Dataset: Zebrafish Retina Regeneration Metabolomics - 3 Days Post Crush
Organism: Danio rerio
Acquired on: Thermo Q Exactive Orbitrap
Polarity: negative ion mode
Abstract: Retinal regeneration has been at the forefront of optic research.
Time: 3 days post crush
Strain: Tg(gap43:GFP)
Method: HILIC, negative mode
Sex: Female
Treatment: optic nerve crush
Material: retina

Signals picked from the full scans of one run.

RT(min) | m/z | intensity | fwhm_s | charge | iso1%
4.11 | 251.946 | 4.9e5 | 6 | - | -
4.11 | 80.974 | 3.7e5 | 13 | - | -
4.11 | 407.025 | 3.6e5 | 6 | - | -
4.11 | 330.920 | 3.5e5 | 15 | - | -
4.11 | 330.482 | 3.1e5 | 5 | - | -
4.11 | 259.130 | 2.9e5 | 6 | - | -
4.11 | 250.977 | 2.5e5 | 4 | - | -
4.11 | 543.141 | 2.2e5 | 4 | - | -
4.11 | 108.919 | 2.2e5 | 10 | - | -
4.11 | 297.105 | 2.1e5 | 4 | - | -
4.11 | 409.022 | 1.9e5 | 5 | - | -
4.11 | 407.990 | 1.6e5 | 4 | - | -
4.11 | 200.951 | 1.5e5 | 5 | - | -
4.11 | 276.978 | 1.5e5 | 4 | - | -
4.11 | 332.916 | 1.5e5 | 4 | - | -
4.11 | 217.027 | 1.4e5 | 5 | - | -
4.11 | 276.932 | 1.2e5 | 8 | - | -
4.11 | 449.026 | 1.1e5 | 8 | - | -
4.11 | 82.953 | 1.1e5 | 16 | - | -
4.13 | 94.924 | 9.7e5 | 17 | - | -
4.13 | 123.948 | 3.4e5 | 12 | - | -
4.13 | 303.980 | 2.5e5 | 12 | - | -
4.13 | 462.990 | 2.4e5 | 4 | - | -
4.13 | 168.836 | 1.8e5 | 12 | - | -
4.13 | 312.909 | 1.6e5 | 6 | - | -
4.13 | 838.673 | 1.2e5 | 6 | - | -
4.15 | 263.141 | 4.6e5 | 6 | - | -
4.15 | 74.939 | 4.2e5 | 5 | - | -
4.16 | 397.081 | 6.4e5 | 6 | - | -
4.16 | 159.029 | 1.9e5 | 7 | - | -
4.16 | 405.179 | 1.9e5 | 4 | - | -
4.16 | 172.830 | 1.8e5 | 19 | - | -
4.18 | 129.018 | 1.3e6 | 6 | - | -
4.18 | 96.986 | 8.0e5 | 17 | - | -
4.18 | 160.841 | 3.7e5 | 17 | - | -
4.18 | 162.838 | 3.4e5 | 19 | - | -
4.18 | 173.045 | 2.0e5 | 9 | - | -
4.18 | 234.081 | 2.0e5 | 4 | - | -
4.18 | 243.045 | 1.7e5 | 5 | - | -
4.18 | 348.998 | 1.5e5 | 15 | - | -
